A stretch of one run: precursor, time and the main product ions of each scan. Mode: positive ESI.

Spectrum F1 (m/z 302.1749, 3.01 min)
Peak m/z, Abundance
94.0389, 193
110.0716, 65
120.0571, 1000
121.0603, 77
122.0728, 103
134.0740, 75
149.0864, 31
164.0504, 69
177.1198, 48
184.0572, 34
185.0650, 62
254.1396, 52
282.1367, 120
300.1486, 43

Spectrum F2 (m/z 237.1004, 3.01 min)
Peak m/z, Abundance
69.0404, 961
107.0445, 229
123.0681, 490
151.1024, 463
152.1088, 267
165.1169, 281
179.1347, 369
191.1360, 507
192.1443, 590
207.1324, 209
209.1467, 398
210.1564, 288
221.1487, 295
221.1850, 1000

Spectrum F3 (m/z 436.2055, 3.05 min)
Peak m/z, Abundance
105.0453, 74
111.0923, 75
115.9926, 207
137.0235, 79
143.9894, 220
160.0661, 66
162.0019, 1000
163.0049, 90
163.9975, 70
187.0969, 365
290.1293, 134
290.1649, 69
361.1697, 82
420.2346, 78

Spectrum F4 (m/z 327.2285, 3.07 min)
Peak m/z, Abundance
70.0359, 203
112.0623, 81
179.1358, 81
193.1159, 187
207.1326, 353
215.1019, 112
225.1445, 85
252.1824, 140
266.1402, 70
270.1933, 113
307.1905, 786
308.1932, 169
310.2267, 118
325.2021, 1000

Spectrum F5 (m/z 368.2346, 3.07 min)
Peak m/z, Abundance
95.0592, 168
97.0751, 86
105.0449, 21
112.0876, 48
122.0743, 45
123.0571, 57
137.0230, 22
140.0851, 810
141.0889, 76
158.0972, 1000
159.1002, 71
348.2055, 30
366.2206, 45
368.2353, 325

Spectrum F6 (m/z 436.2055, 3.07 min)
Peak m/z, Abundance
84.0174, 91
111.0925, 92
115.9924, 320
130.0264, 86
137.0238, 152
143.9900, 215
162.0022, 1000
163.0060, 81
187.0970, 397
188.1003, 92
290.1297, 86
399.2044, 94
433.2276, 146
434.2247, 158

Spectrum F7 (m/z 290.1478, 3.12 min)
Peak m/z, Abundance
86.0699, 187
98.0338, 142
105.0445, 97
109.0035, 716
113.0354, 754
117.0312, 320
126.0317, 1000
133.0785, 129
137.0239, 362
141.0331, 538
166.1033, 125
170.1353, 103
184.1147, 92
194.0996, 662

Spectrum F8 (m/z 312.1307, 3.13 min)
Peak m/z, Abundance
109.0515, 86
149.0491, 153
181.1141, 91
205.1529, 518
233.1496, 258
237.1445, 114
247.1671, 90
251.1618, 319
251.1975, 130
275.1632, 1000
276.1662, 229
293.1740, 887
293.2079, 104
294.1771, 207

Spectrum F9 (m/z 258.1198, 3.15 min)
Peak m/z, Abundance
82.0375, 128
83.0223, 98
106.0404, 123
110.0359, 116
148.0908, 301
152.0493, 277
152.0862, 1000
153.0898, 92
166.1031, 396
170.1340, 148
194.0999, 772
194.1364, 82
195.1023, 76
212.1118, 145

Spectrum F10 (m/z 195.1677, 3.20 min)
Peak m/z, Abundance
91.0284, 21
105.0446, 21
109.0513, 638
110.0546, 45
123.0692, 30
136.0752, 30
139.1003, 53
151.1019, 19
152.1100, 786
153.1151, 80
165.1188, 124
166.1262, 57
193.1504, 40
195.1680, 1000

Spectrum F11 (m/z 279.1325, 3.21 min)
Peak m/z, Abundance
105.0454, 49
110.0105, 146
120.0578, 51
130.0419, 49
135.9921, 210
137.0235, 1000
153.0199, 881
154.0038, 89
154.0215, 77
158.0400, 59
190.1403, 70
193.0316, 48
262.1651, 54
279.1342, 47

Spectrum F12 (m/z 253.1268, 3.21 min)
Peak m/z, Abundance
95.0345, 126
96.0424, 70
105.0453, 65
109.0513, 83
135.0672, 51
139.1004, 333
145.0776, 57
179.1353, 57
207.1674, 80
229.0442, 63
235.1655, 1000
236.1696, 137
251.1648, 66
251.1967, 48

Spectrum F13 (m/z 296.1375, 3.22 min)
Peak m/z, Abundance
110.0101, 216
135.9921, 121
137.0237, 303
138.0278, 98
153.0198, 1000
154.0046, 117
154.0222, 89
162.1076, 85
190.1058, 89
207.1696, 141
208.1158, 84
236.1131, 94
236.1500, 96
276.1841, 89

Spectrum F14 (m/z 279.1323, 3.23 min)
Peak m/z, Abundance
110.0102, 128
119.0119, 21
135.9920, 173
137.0236, 1000
138.0267, 59
153.0198, 819
154.0044, 91
279.1330, 77

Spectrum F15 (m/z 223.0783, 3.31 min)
Peak m/z, Abundance
91.0280, 48
95.0343, 44
105.0440, 60
108.0431, 44
122.0604, 49
136.0770, 141
137.0237, 44
149.0510, 55
151.0642, 40
164.0749, 230
165.0815, 157
177.1182, 70
207.1324, 58
221.1491, 1000

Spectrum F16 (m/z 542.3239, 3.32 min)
Peak m/z, Abundance
127.0093, 248
145.0218, 64
185.0799, 887
186.0865, 232
321.1520, 56
403.2350, 49
421.2467, 107
498.3322, 1000
499.3367, 305
500.3309, 86
522.3202, 83
524.3326, 53
539.3447, 90
540.3293, 127

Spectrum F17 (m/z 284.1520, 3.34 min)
Peak m/z, Abundance
168.0612, 171
169.0690, 460
170.0742, 91
182.0780, 126
183.0836, 31
196.0944, 44
224.1278, 31
238.1444, 486
239.1478, 84
248.1295, 51
266.1408, 1000
267.1443, 188
282.2136, 48
284.1523, 402

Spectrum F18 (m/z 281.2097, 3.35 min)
Peak m/z, Abundance
121.0411, 39
138.0926, 33
168.0612, 215
169.0692, 555
170.0760, 61
182.0778, 165
196.0951, 58
238.1444, 555
248.1291, 53
263.1985, 248
264.2020, 43
266.1409, 1000
267.1446, 37
281.2102, 373

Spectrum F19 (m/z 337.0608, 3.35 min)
Peak m/z, Abundance
121.0051, 828
137.0235, 155
165.0593, 162
189.0366, 199
207.1339, 147
217.0340, 290
222.1338, 146
290.2001, 279
304.1820, 164
307.1906, 155
318.1958, 435
319.1960, 193
321.2100, 170
337.0612, 1000

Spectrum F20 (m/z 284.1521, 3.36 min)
Peak m/z, Abundance
105.0443, 46
168.0614, 212
169.0689, 596
170.0747, 88
182.0775, 158
196.0950, 51
224.1280, 40
238.1446, 548
239.1477, 105
240.1224, 37
248.1292, 54
266.1407, 1000
267.1448, 174
284.1522, 379

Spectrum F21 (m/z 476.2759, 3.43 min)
Peak m/z, Abundance
126.0317, 288
137.0235, 100
144.0445, 235
166.0336, 73
172.0406, 188
174.0567, 94
190.0530, 1000
191.0566, 68
211.1167, 112
293.1999, 71
460.2866, 56
473.2710, 99
474.2743, 92
476.2700, 197

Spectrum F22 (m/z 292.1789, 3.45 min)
Peak m/z, Abundance
105.0447, 67
120.0569, 56
130.0419, 108
132.0581, 1000
133.0615, 86
137.0240, 24
150.0704, 49
152.1098, 32
178.0672, 68
221.1485, 41
265.1776, 48
272.1882, 34
277.2152, 283
290.1998, 93

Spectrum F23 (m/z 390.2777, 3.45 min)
Peak m/z, Abundance
86.0328, 238
104.0454, 1000
105.0471, 117
137.0236, 114
138.0311, 59
204.1426, 200
226.1447, 107
245.0905, 58
254.1599, 66
348.2079, 86
374.2262, 74
375.2097, 72
377.3097, 71
388.2123, 122

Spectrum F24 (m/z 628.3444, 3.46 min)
Peak m/z, Abundance
442.2409, 188
464.3083, 150
466.2867, 496
467.2905, 153
500.3088, 494
530.3226, 205
548.3320, 1000
549.3344, 321
566.3422, 390
567.3476, 148
610.3332, 190
625.4205, 298
626.4171, 153
628.3451, 628

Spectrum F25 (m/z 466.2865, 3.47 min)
Peak m/z, Abundance
95.0335, 20
110.0466, 230
111.0522, 20
125.0729, 19
137.0235, 104
147.0954, 19
156.0564, 214
193.1051, 29
293.1997, 20
402.2677, 25
420.2801, 451
421.2819, 140
422.2931, 62
466.2870, 1000

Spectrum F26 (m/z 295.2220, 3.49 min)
Peak m/z, Abundance
95.0229, 41
109.0506, 36
110.0587, 29
123.0680, 47
137.0839, 22
151.1011, 63
152.1096, 107
165.1187, 64
193.1527, 30
249.2172, 32
275.1990, 34
277.2152, 1000
278.2184, 175
293.2110, 75

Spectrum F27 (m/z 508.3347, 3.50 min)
Peak m/z, Abundance
95.0340, 132
113.0466, 267
193.1059, 22
265.1411, 57
273.1339, 27
305.1748, 25
405.2683, 1000
406.2720, 247
407.2756, 44
421.2635, 37
464.3434, 762
465.3466, 227
466.3518, 41
506.2773, 22

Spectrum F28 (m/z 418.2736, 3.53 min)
Peak m/z, Abundance
86.0330, 245
104.0455, 87
132.0430, 1000
133.0096, 52
133.0446, 55
244.1405, 78
260.1514, 93
261.1500, 81
284.1536, 55
381.1970, 145
402.2230, 63
416.1850, 92
416.3310, 492
418.2677, 98

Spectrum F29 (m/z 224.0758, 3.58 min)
Peak m/z, Abundance
93.0308, 52
104.0246, 56
121.0286, 251
132.0216, 253
134.0361, 38
149.0259, 1000
150.0308, 98
160.0190, 556
161.0230, 42
164.0507, 839
165.0558, 107
192.0478, 953
193.0512, 71
224.0761, 833

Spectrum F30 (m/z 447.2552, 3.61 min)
Peak m/z, Abundance
114.0668, 296
132.0795, 49
136.0391, 44
137.0235, 422
160.0767, 677
161.0803, 53
163.0416, 41
214.1637, 40
260.1717, 65
293.1987, 41
429.2444, 1000
430.2476, 278
431.2513, 43
447.2555, 644

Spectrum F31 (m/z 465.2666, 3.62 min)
Peak m/z, Abundance
125.0726, 31
137.0237, 1000
138.0264, 70
139.0283, 148
153.0200, 119
193.1043, 85
211.1165, 117
275.1871, 32
293.2001, 113
445.2399, 35
449.2603, 32
462.2805, 46
463.2818, 35
465.2643, 57

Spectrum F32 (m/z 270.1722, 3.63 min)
Peak m/z, Abundance
168.0614, 344
169.0661, 63
170.0754, 28
182.0780, 29
194.0787, 13
199.1046, 13
212.0907, 294
213.0949, 44
226.1436, 653
227.1469, 102
243.0626, 17
252.1606, 23
270.1725, 1000

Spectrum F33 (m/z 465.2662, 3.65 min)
Peak m/z, Abundance
137.0237, 1000
138.0259, 68
139.0279, 61
153.0200, 95
193.1046, 92
211.1165, 125
293.1998, 133
360.2457, 124
445.2422, 38
447.2550, 119
448.2570, 38
462.2807, 127
463.2826, 72
465.2676, 73

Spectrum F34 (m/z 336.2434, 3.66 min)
Peak m/z, Abundance
120.0571, 6
151.0784, 33
162.1075, 8
164.0868, 13
165.0934, 7
178.1042, 16
246.2077, 12
274.2043, 113
275.2077, 21
292.2155, 46
293.2191, 8
318.2326, 12
336.2438, 1000

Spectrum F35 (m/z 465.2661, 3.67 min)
Peak m/z, Abundance
137.0236, 1000
138.0255, 68
139.0280, 45
153.0198, 69
193.1046, 107
211.1162, 159
293.1994, 133
294.2029, 38
444.2693, 41
445.2413, 33
447.2541, 115
462.2806, 308
463.2831, 152
465.2659, 74

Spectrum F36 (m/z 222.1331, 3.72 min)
Peak m/z, Abundance
106.0400, 84
107.0483, 380
132.0583, 206
133.0648, 81
144.0592, 301
146.0756, 113
148.0544, 85
150.0342, 545
152.0497, 90
160.0560, 113
165.0583, 143
172.0931, 465
190.1047, 710
222.1332, 1000

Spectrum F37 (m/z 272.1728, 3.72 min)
Peak m/z, Abundance
105.0453, 172
118.0428, 93
125.0712, 95
133.0783, 83
144.0236, 157
157.0554, 335
158.0622, 512
159.0675, 136
171.0726, 93
208.1528, 110
226.1672, 88
241.1557, 1000
242.1590, 177
243.0606, 218

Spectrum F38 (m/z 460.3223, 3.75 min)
Peak m/z, Abundance
118.0256, 42
128.0841, 518
129.0868, 39
137.0240, 90
146.0964, 57
168.0577, 47
174.0934, 1000
175.0966, 122
211.1164, 58
228.1793, 49
274.1879, 74
293.1986, 76
445.2407, 43
460.3200, 38

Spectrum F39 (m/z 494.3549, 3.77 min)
Peak m/z, Abundance
95.0342, 251
113.0470, 28
141.1058, 49
162.0713, 74
208.0802, 152
209.0840, 24
391.2885, 1000
392.2919, 271
393.2947, 36
407.2838, 32
450.3641, 574
451.3676, 192
452.3702, 29
492.3221, 37

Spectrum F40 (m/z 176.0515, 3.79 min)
Peak m/z, Abundance
91.0280, 129
104.0246, 190
105.0318, 297
116.0255, 72
117.0334, 360
118.0176, 74
121.0413, 1000
122.0447, 89
132.0217, 353
133.0301, 623
135.0223, 94
147.0463, 175
148.0545, 206
176.0509, 209

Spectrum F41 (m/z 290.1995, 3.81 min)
Peak m/z, Abundance
132.0577, 121
175.1167, 188
176.1225, 68
188.1254, 59
200.1271, 100
201.1334, 55
228.1232, 55
244.1917, 377
245.1949, 76
246.1344, 105
272.1880, 1000
273.1917, 182
274.2035, 128
290.1996, 568

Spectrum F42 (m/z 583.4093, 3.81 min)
Peak m/z, Abundance
184.0552, 15
208.1159, 23
254.1254, 17
353.2217, 41
383.2252, 30
549.3657, 47
550.3734, 15
567.3785, 624
568.3815, 189
569.3871, 32
580.3752, 17
581.3909, 54
583.4097, 1000

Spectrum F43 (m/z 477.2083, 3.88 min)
Peak m/z, Abundance
113.0356, 294
120.0571, 1000
121.0611, 83
123.0575, 100
137.0241, 160
139.0165, 177
155.0504, 138
166.0662, 430
231.0863, 183
261.0990, 130
460.2845, 103
461.3344, 93
474.3084, 165
475.3083, 140

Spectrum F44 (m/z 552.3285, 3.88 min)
Peak m/z, Abundance
86.0690, 39
104.0818, 221
124.9764, 46
134.0738, 58
163.0928, 52
184.0549, 1000
185.0580, 59
197.1120, 59
497.2866, 190
498.2892, 58
534.3145, 87
549.3599, 74
550.3393, 61
552.3269, 141

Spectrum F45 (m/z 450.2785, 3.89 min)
Peak m/z, Abundance
105.0445, 194
124.0157, 345
125.0733, 92
137.0237, 1000
138.0268, 74
139.0282, 85
164.0873, 492
165.0913, 59
264.1825, 166
265.1856, 36
277.2051, 54
295.2143, 41
431.2595, 50
448.2938, 38

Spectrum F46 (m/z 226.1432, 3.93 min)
Peak m/z, Abundance
156.0596, 32
168.0612, 393
169.0687, 814
170.0739, 97
182.0783, 75
184.0927, 19
212.0903, 20
226.1432, 1000

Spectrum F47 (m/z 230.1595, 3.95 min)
Peak m/z, Abundance
86.0695, 587
129.0468, 136
141.0482, 120
146.0959, 190
156.0607, 238
168.0613, 42
169.0660, 65
170.0756, 125
184.0567, 380
184.0936, 453
185.0606, 45
185.0968, 62
212.0904, 1000
213.0941, 115

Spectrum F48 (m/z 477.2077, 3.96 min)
Peak m/z, Abundance
113.0355, 1000
120.0569, 820
137.0236, 865
139.0176, 612
146.0750, 455
155.0500, 694
166.0630, 309
192.0845, 832
231.0859, 598
261.0988, 597
293.2008, 240
474.3174, 889
475.2637, 222
475.3185, 660

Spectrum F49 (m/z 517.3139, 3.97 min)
Peak m/z, Abundance
137.0240, 574
157.0810, 372
188.0526, 595
230.1600, 448
315.1849, 361
325.2072, 501
327.2223, 648
437.2997, 489
465.2957, 611
483.3068, 1000
485.3235, 408
499.3041, 775
501.3159, 345
503.3346, 658

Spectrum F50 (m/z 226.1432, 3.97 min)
Peak m/z, Abundance
91.0264, 22
124.0883, 24
138.9866, 22
142.1009, 24
156.0621, 21
167.0536, 21
168.0615, 1000
169.0681, 279
170.0746, 60
182.0764, 55
226.1433, 695

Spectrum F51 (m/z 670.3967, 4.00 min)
Peak m/z, Abundance
158.0977, 32
433.3058, 21
451.3166, 70
452.3194, 22
592.3630, 33
650.3704, 31
652.3860, 1000
653.3887, 455
654.3909, 100
670.3963, 744

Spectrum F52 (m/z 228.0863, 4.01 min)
Peak m/z, Abundance
115.0297, 20
128.0391, 26
141.0480, 148
142.0524, 25
167.0534, 341
168.0613, 998
169.0671, 205
184.0934, 25
196.0582, 219
197.0618, 24
228.0866, 1000

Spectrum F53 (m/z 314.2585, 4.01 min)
Peak m/z, Abundance
95.0593, 289
97.0750, 146
112.0875, 90
122.0733, 84
123.0574, 99
140.0851, 1000
141.0885, 88
158.0971, 849
159.1002, 73
182.0410, 56
210.0387, 188
266.1048, 142
271.1307, 51
284.1164, 162

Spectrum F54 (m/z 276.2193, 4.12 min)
Peak m/z, Abundance
118.0411, 48
132.0584, 17
146.0752, 61
162.0714, 157
176.0883, 60
177.0955, 29
190.1048, 162
191.1091, 22
204.1217, 27
218.1382, 26
232.1555, 17
232.1910, 262
233.1942, 43
276.2197, 1000

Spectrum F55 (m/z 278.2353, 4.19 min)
Peak m/z, Abundance
107.0484, 36
120.0574, 32
121.0643, 10
134.0741, 25
151.0783, 94
152.0823, 9
164.0875, 49
165.0944, 19
178.1041, 55
206.1378, 10
234.2069, 355
235.2101, 56
260.2246, 14
278.2356, 1000

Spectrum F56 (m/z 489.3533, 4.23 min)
Peak m/z, Abundance
109.0757, 667
120.0580, 910
121.0775, 588
147.0956, 706
159.0968, 718
161.1125, 773
227.1645, 717
245.1768, 802
263.1882, 973
277.2036, 672
351.2454, 818
437.3371, 712
455.3469, 1000
487.3455, 615

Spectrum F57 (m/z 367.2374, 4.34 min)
Peak m/z, Abundance
93.0436, 25
105.0451, 41
133.0776, 22
142.1007, 26
144.0594, 170
151.0920, 23
161.1117, 23
226.1435, 141
277.2027, 32
347.2982, 171
348.2980, 33
365.2221, 44
365.3084, 1000
367.2379, 67

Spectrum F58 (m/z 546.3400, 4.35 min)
Peak m/z, Abundance
86.0695, 143
187.0902, 72
200.1476, 1000
201.1509, 124
228.1444, 492
229.1474, 76
301.1655, 84
342.2186, 326
343.2209, 82
449.3005, 159
467.3120, 225
468.3149, 78
527.3345, 80
528.3279, 116

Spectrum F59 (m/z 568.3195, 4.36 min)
Peak m/z, Abundance
155.0487, 23
237.0703, 149
253.0656, 36
268.1396, 125
269.1418, 15
323.1485, 205
324.1518, 37
341.1599, 18
454.2473, 19
524.2911, 37
550.3120, 20
565.3973, 67
566.4022, 36
568.3198, 1000

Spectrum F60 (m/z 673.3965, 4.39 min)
Peak m/z, Abundance
127.0153, 112
185.0793, 234
201.1115, 110
241.1454, 104
309.2104, 344
333.1939, 170
365.2224, 329
367.2378, 476
433.3052, 129
451.3156, 937
452.3198, 323
469.3280, 770
470.3311, 265
673.3970, 1000

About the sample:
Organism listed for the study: Several mushrooms species
MS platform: impact HD
Setting: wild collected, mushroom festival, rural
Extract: methanol
Material: mushroom fruiting body tissue
Data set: Mount Pisgah Mushrooms 2019 Samples
Tags: Mushrooms, Mount Pisgah
MassIVE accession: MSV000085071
